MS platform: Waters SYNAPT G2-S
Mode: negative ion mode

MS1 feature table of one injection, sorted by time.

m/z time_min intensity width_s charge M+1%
499.253 7.04 9.0e2 74 - -
432.232 7.04 7.1e2 37 - -
341.197 7.04 6.7e2 57 - -
427.233 7.04 6.5e2 44 - -
487.289 7.04 6.0e2 36 - -
351.216 7.04 4.4e2 49 - -
146.961 7.04 3.6e2 57 - -
517.299 7.12 8.1e2 40 - -
543.280 7.12 7.2e2 20 - -
281.175 7.12 6.5e2 57 - -
451.232 7.12 5.9e2 32 - -
289.120 7.12 5.9e2 28 - -
561.264 7.12 5.6e2 25 - -
281.621 7.18 1.1e3 37 - -
188.112 7.18 8.4e2 12 - -
283.154 7.18 7.7e2 52 - -
514.300 7.18 7.0e2 28 - -
455.263 7.18 6.3e2 42 - -
277.143 7.18 5.3e2 20 - -
239.075 7.18 5.2e2 15 - -
489.211 7.18 4.8e2 25 - -
340.212 7.18 3.7e2 32 - -
501.300 7.18 3.6e2 37 - -
417.250 7.18 2.9e2 28 - -
367.210 7.23 6.8e2 20 - -
501.306 7.23 5.8e2 41 - -
609.360 7.23 4.1e2 28 - -
118.927 7.23 3.8e2 48 - -
355.214 7.23 2.9e2 25 - -
212.003 7.23 2.2e2 48 - -
297.170 7.31 1.0e3 25 - -
509.198 7.31 9.3e2 74 - -
457.243 7.31 7.4e2 33 - -
467.225 7.31 6.9e2 28 - -
239.085 7.31 6.4e2 32 - -
503.321 7.31 5.7e2 33 - -
513.305 7.31 3.4e2 49 - -
246.575 7.31 2.7e2 64 - -
577.186 7.31 2.5e2 21 - -
310.931 7.31 1.9e2 33 - -
495.259 7.37 9.6e2 60 - -
481.280 7.37 9.2e2 17 - -
491.321 7.37 7.6e2 25 - -
197.155 7.37 6.2e2 33 - -
325.201 7.37 3.3e2 32 - -
395.170 7.45 1.1e3 16 - -
459.259 7.45 6.8e2 37 - -
351.162 7.45 6.1e2 52 - -
433.280 7.45 6.0e2 17 - -
479.263 7.45 5.9e2 48 - -
307.153 7.45 4.9e2 32 - -
457.282 7.45 4.4e2 33 - -
242.944 7.45 3.5e2 28 - -
225.059 7.51 7.1e2 40 - -
269.175 7.51 5.4e2 33 - -
267.159 7.51 4.3e2 48 - -
483.294 7.51 3.4e2 45 - -
172.992 7.51 2.6e2 40 - -
369.192 7.51 2.5e2 20 - -
493.242 7.59 1.0e3 23 1 18
347.207 7.59 7.3e2 36 - -
279.159 7.59 4.7e2 23 - -
383.209 7.59 3.3e2 23 - -
385.185 7.59 3.0e2 20 - -
461.275 7.59 2.8e2 45 - -
240.909 7.59 2.3e2 76 - -
473.274 7.65 4.9e2 33 - -
469.279 7.65 4.8e2 48 - -
471.295 7.65 4.4e2 51 - -
239.165 7.65 2.6e2 36 - -
361.163 7.70 5.9e2 36 - -
405.248 7.70 5.7e2 23 - -
425.255 7.70 3.7e2 20 - -
183.012 7.70 3.3e2 28 - -
484.298 7.70 2.2e2 20 - -
395.243 7.70 1.8e2 23 - -
225.068 7.78 4.6e2 36 - -
477.173 7.78 2.3e2 28 - -
485.311 7.78 2.1e2 28 - -
315.253 7.84 8.7e2 16 - -
441.251 7.84 7.4e2 21 - -
279.614 7.84 6.4e2 31 - -
274.886 7.84 4.2e2 28 - -
337.203 7.84 2.2e2 44 - -
461.158 7.92 2.5e2 44 - -
174.864 7.98 3.4e2 23 - -
600.226 7.98 2.1e2 40 - -
453.230 8.06 3.0e2 28 - -
395.246 8.06 2.6e2 36 - -
485.278 8.11 7.4e2 20 - -
100.934 8.11 7.3e2 31 - -
489.278 8.11 3.6e2 25 - -
231.932 8.11 1.6e2 40 - -
258.917 8.25 3.5e2 81 - -
411.239 8.25 2.1e2 23 - -
294.830 8.25 2.0e2 44 - -
332.921 8.25 2.0e2 51 - -
224.564 8.31 2.6e2 16 - -
135.972 8.31 1.6e2 31 - -
187.098 8.39 1.6e2 77 - -
271.228 8.44 7.8e2 56 - -
473.281 8.44 6.9e2 36 - -
311.222 8.44 4.0e2 20 - -
295.136 8.52 2.6e2 33 - -
398.885 8.52 2.3e2 92 - -
330.897 8.52 2.1e2 44 - -
195.906 8.58 4.6e2 61 - -
279.163 8.58 2.8e2 72 - -
146.924 8.58 2.6e2 61 - -
272.232 8.64 2.4e2 25 - -
255.197 8.64 2.1e2 36 - -
129.936 8.64 1.9e2 33 - -
312.171 8.64 1.9e2 36 - -
212.004 8.64 1.8e2 31 - -
309.174 8.71 6.2e2 25 - -
150.916 8.71 4.3e2 129 - -
243.197 8.71 2.6e2 35 - -
313.238 8.77 7.4e2 16 - -
335.223 8.77 2.0e2 20 - -
148.901 8.77 1.2e2 25 - -
297.243 8.85 9.5e2 21 - -
315.253 8.85 5.7e2 20 - -
283.139 8.85 2.4e2 20 - -
148.919 8.85 1.8e2 68 - -
287.223 8.85 1.6e2 36 - -
102.949 8.91 4.0e2 136 - -
321.208 8.99 3.8e2 85 - -
294.832 8.99 3.0e2 28 - -
113.989 8.99 2.2e2 33 - -
381.231 8.99 2.2e2 28 - -
616.828 9.05 2.1e2 20 - -
264.160 9.10 1.0e3 12 - -
396.889 9.10 5.8e2 112 - -
192.929 9.10 4.2e2 40 - -
367.245 9.10 3.8e2 28 - -
212.003 9.10 3.2e2 48 - -
407.187 9.18 7.2e2 60 - -
269.212 9.18 6.1e2 56 - -
146.939 9.18 5.8e2 56 - -
283.228 9.18 5.5e2 45 - -
183.013 9.18 3.3e2 40 - -
377.273 9.18 3.0e2 40 - -
255.196 9.18 2.9e2 28 - -
330.900 9.18 2.3e2 36 - -
179.055 9.24 2.2e2 56 - -
611.148 9.24 1.6e2 25 - -
365.231 9.32 3.9e2 48 - -
174.864 9.32 1.8e2 32 - -
353.199 9.38 4.1e2 48 - -
285.243 9.38 3.9e2 28 - -
824.800 9.38 2.6e2 41 - -
839.656 9.38 2.6e2 37 - -
196.025 9.38 2.5e2 76 - -
165.041 9.38 2.0e2 45 - -
187.007 9.46 1.0e3 56 - -
377.272 9.46 6.6e2 65 - -
328.903 9.46 5.3e2 162 - -
176.895 9.46 3.4e2 56 - -
294.830 9.46 3.1e2 52 - -
275.025 9.46 2.6e2 45 - -
750.803 9.46 2.4e2 40 - -
298.154 9.46 2.0e2 45 - -
381.228 9.46 1.9e2 56 - -
384.859 9.46 1.6e2 41 - -
216.854 9.52 1.1e3 28 - -
326.903 9.52 1.0e3 40 - -
394.890 9.52 1.0e3 32 - -
190.929 9.52 7.9e2 76 - -
256.846 9.52 6.6e2 37 - -
154.948 9.52 5.0e2 37 - -
396.892 9.52 4.7e2 32 - -
104.954 9.52 4.6e2 50 - -
100.926 9.52 3.8e2 100 - -
146.923 9.52 3.7e2 40 - -
630.789 9.52 3.0e2 37 - -
798.803 9.52 3.0e2 48 - -
840.703 9.52 2.6e2 45 - -
752.797 9.52 2.3e2 65 - -
240.912 9.52 2.1e2 48 - -
708.734 9.52 1.6e2 32 - -
172.942 9.52 1.6e2 33 - -
316.873 9.52 1.6e2 32 - -
114.934 9.57 8.1e2 37 - -
442.893 9.57 5.6e2 124 - -
656.882 9.57 4.8e2 76 - -
798.713 9.57 4.5e2 40 - -
510.880 9.57 4.1e2 25 - -
300.811 9.57 4.0e2 35 - -
662.828 9.57 3.6e2 56 - -
834.757 9.57 3.5e2 108 - -
546.838 9.57 3.5e2 28 - -
682.810 9.57 2.9e2 37 - -
716.762 9.57 2.7e2 25 - -
318.952 9.57 2.4e2 35 - -
740.752 9.57 2.0e2 25 - -
410.860 9.65 7.0e2 48 - -
258.915 9.65 6.8e2 65 - -
118.928 9.65 6.0e2 140 - -
494.821 9.65 5.6e2 72 - -
177.903 9.65 5.6e2 45 - -
478.847 9.65 5.5e2 60 - -
510.794 9.65 4.9e2 60 - -
307.158 9.65 4.6e2 20 - -
264.857 9.65 4.4e2 72 - -
730.726 9.65 4.3e2 63 - -
714.753 9.65 4.3e2 43 - -
614.823 9.65 4.1e2 68 - -
578.869 9.65 3.7e2 85 - -
400.832 9.65 2.9e2 48 - -
528.853 9.65 2.8e2 48 - -
662.737 9.65 2.3e2 97 - -
159.893 9.65 2.0e2 43 - -
426.833 9.71 6.7e2 65 - -
199.851 9.71 6.0e2 37 - -
782.735 9.71 5.0e2 25 - -
442.806 9.71 4.9e2 60 - -
698.781 9.71 4.8e2 68 - -
134.061 9.71 4.1e2 188 - -
275.887 9.71 2.9e2 73 - -
838.692 9.71 2.9e2 37 - -
332.844 9.71 2.9e2 40 - -
756.735 9.71 2.3e2 40 - -
764.758 9.71 2.2e2 36 - -
552.782 9.71 2.1e2 32 - -
358.846 9.79 6.4e2 65 - -
594.841 9.79 6.2e2 48 - -
240.928 9.79 6.0e2 28 - -
290.859 9.79 5.0e2 56 - -
184.916 9.79 4.3e2 53 - -
546.832 9.79 3.1e2 85 - -
594.757 9.79 2.9e2 28 - -
390.785 9.79 2.5e2 41 - -
360.846 9.79 2.4e2 16 - -
462.878 9.79 2.3e2 69 - -
306.823 9.85 9.9e2 48 - -
562.805 9.85 5.8e2 40 - -
578.780 9.85 4.1e2 48 - -
736.754 9.85 3.7e2 53 - -
824.797 9.85 3.3e2 33 - -
236.960 9.85 3.2e2 92 - -
748.782 9.85 3.0e2 45 - -
198.865 9.85 2.7e2 33 - -
171.947 9.85 2.5e2 48 - -
101.942 9.85 2.4e2 28 - -
132.901 9.85 1.9e2 28 - -
746.713 9.85 1.8e2 36 - -
250.963 9.85 1.6e2 48 - -
222.841 9.93 6.7e2 63 - -
568.824 9.93 6.6e2 33 - -
610.815 9.93 6.3e2 40 - -
308.915 9.93 5.6e2 15 - -
432.194 9.93 5.1e2 48 - -
433.189 9.93 4.5e2 28 1 38
312.834 9.93 3.2e2 64 - -
209.079 9.93 2.8e2 64 - -
722.775 9.93 2.6e2 40 - -
720.705 9.93 2.5e2 52 - -
172.991 9.93 2.0e2 28 - -
322.797 9.93 2.0e2 49 - -
160.936 9.93 1.9e2 68 - -
646.768 9.99 5.5e2 56 - -
280.898 9.99 4.1e2 76 - -
102.932 9.99 3.9e2 56 - -
201.859 9.99 3.8e2 73 - -
239.835 9.99 3.2e2 65 - -
526.765 9.99 3.2e2 56 - -
416.869 9.99 2.9e2 23 - -
758.817 9.99 2.3e2 32 - -
374.814 10.04 5.0e2 63 - -
782.743 10.04 4.1e2 52 - -
652.791 10.04 3.9e2 36 - -
773.795 10.04 3.1e2 56 - -
309.152 10.04 2.4e2 32 - -
303.200 10.04 1.8e2 36 - -
202.858 10.04 1.5e2 48 - -
118.932 10.12 4.4e2 20 - -
562.809 10.12 3.5e2 28 - -
385.939 10.12 3.2e2 52 - -
383.189 10.12 3.2e2 48 - -
407.191 10.12 1.7e2 28 - -
383.182 10.18 3.0e2 23 - -
239.068 10.18 3.0e2 45 - -
343.872 10.18 2.2e2 56 - -
134.866 10.18 2.2e2 20 - -
444.890 10.26 3.1e2 91 - -
594.745 10.26 2.8e2 28 - -
183.012 10.26 2.4e2 72 - -
814.687 10.26 2.3e2 56 - -
125.928 10.26 2.2e2 21 - -
369.174 10.32 5.9e2 28 - -
212.911 10.32 5.9e2 112 - -
746.700 10.32 2.8e2 48 - -
401.912 10.32 2.3e2 36 - -
553.863 10.32 1.6e2 36 - -
469.111 10.32 1.1e2 28 - -
333.135 10.40 1.0e3 28 - -
783.745 10.40 2.8e2 36 - -
476.838 10.40 2.7e2 44 - -
840.698 10.40 2.3e2 36 - -
307.824 10.40 2.1e2 56 - -
825.803 10.40 2.0e2 51 - -
726.716 10.40 1.7e2 32 - -
128.036 10.45 2.9e2 88 - -
796.707 10.45 2.6e2 33 - -
238.813 10.45 2.2e2 48 - -
732.816 10.45 1.7e2 43 - -
256.903 10.45 1.6e2 71 - -
636.819 10.51 9.5e2 28 - -
720.768 10.51 6.0e2 64 - -
145.924 10.51 4.6e2 112 - -
630.791 10.51 3.1e2 28 - -
348.883 10.59 4.7e2 68 - -
365.138 10.59 3.4e2 28 - -
142.929 10.59 2.7e2 79 - -
722.782 10.59 2.5e2 25 - -
324.890 10.59 2.4e2 60 - -
686.741 10.59 1.7e2 15 - -
323.189 10.65 7.2e2 31 1 29
694.770 10.65 4.3e2 96 - -
596.839 10.65 3.3e2 92 - -
738.747 10.65 2.5e2 63 - -
584.815 10.65 2.3e2 20 - -
212.002 10.65 2.2e2 40 - -
586.806 10.65 1.9e2 56 - -
292.983 10.65 1.9e2 35 - -
789.772 10.65 1.8e2 28 - -
328.806 10.65 1.6e2 28 - -
584.795 10.73 5.5e2 51 - -
402.906 10.73 3.7e2 44 - -
299.147 10.73 3.2e2 23 - -
606.864 10.73 2.9e2 23 - -
674.859 10.73 2.1e2 33 - -
172.943 10.73 1.4e2 48 - -
616.761 10.73 1.2e2 28 - -
798.707 10.78 2.2e2 48 - -
179.055 10.86 3.5e2 81 - -
778.729 10.86 3.0e2 28 - -
820.700 10.86 2.2e2 40 - -
664.825 10.86 2.2e2 40 - -
334.924 10.86 2.1e2 25 - -
326.189 10.86 1.4e2 44 - -
569.841 10.86 1.4e2 25 - -
786.750 10.86 1.4e2 28 - -
474.840 10.92 4.9e2 79 - -
600.773 10.92 3.9e2 12 - -
125.930 10.92 2.3e2 28 - -
149.996 10.92 1.4e2 35 - -
537.891 10.98 3.3e2 35 - -
278.970 10.98 2.3e2 69 - -
228.904 10.98 1.4e2 36 - -
752.712 10.98 1.4e2 25 - -
710.747 11.06 3.1e2 71 - -
654.791 11.06 2.6e2 112 - -
750.795 11.06 1.6e2 36 - -
340.204 11.11 7.0e2 28 - -
407.187 11.11 3.0e2 36 - -
710.753 11.11 2.8e2 44 - -
766.760 11.11 1.7e2 31 - -
334.919 11.19 4.5e2 87 - -
237.945 11.19 3.4e2 196 - -
673.860 11.19 2.1e2 61 - -
142.996 11.25 2.7e2 180 - -
185.006 11.25 1.8e2 25 - -
570.829 11.33 3.8e2 61 - -
668.758 11.33 3.3e2 81 - -
365.139 11.33 2.7e2 36 - -
730.814 11.33 2.7e2 157 - -
485.874 11.33 2.3e2 48 - -
296.873 11.33 1.8e2 89 - -
489.277 11.33 1.6e2 48 - -
114.990 11.33 1.4e2 40 - -
128.929 11.39 7.2e2 172 - -
626.786 11.39 6.6e2 53 - -
402.907 11.39 4.3e2 89 - -
239.066 11.39 2.8e2 84 - -
394.891 11.39 1.9e2 44 - -
586.799 11.39 1.8e2 28 - -
724.867 11.39 1.6e2 56 - -
830.712 11.39 1.5e2 35 - -
485.883 11.39 1.5e2 23 - -
748.786 11.45 2.7e2 59 - -
728.713 11.45 1.9e2 69 - -
512.921 11.45 1.6e2 56 - -
176.896 11.45 1.2e2 36 - -
432.853 11.52 6.2e2 104 - -
848.721 11.52 3.0e2 56 - -
600.783 11.52 2.3e2 56 - -
225.956 11.52 1.9e2 48 - -
805.750 11.52 1.7e2 48 - -
381.230 11.58 8.3e2 40 1 24
662.826 11.58 3.3e2 92 - -
181.976 11.58 3.1e2 25 - -
816.772 11.58 2.7e2 31 - -
728.722 11.58 2.1e2 44 - -
532.792 11.58 2.0e2 61 - -
736.732 11.58 2.0e2 44 - -
448.819 11.58 1.6e2 28 - -
220.955 11.66 4.3e2 53 - -
338.867 11.66 4.0e2 96 - -
490.812 11.66 3.6e2 61 - -
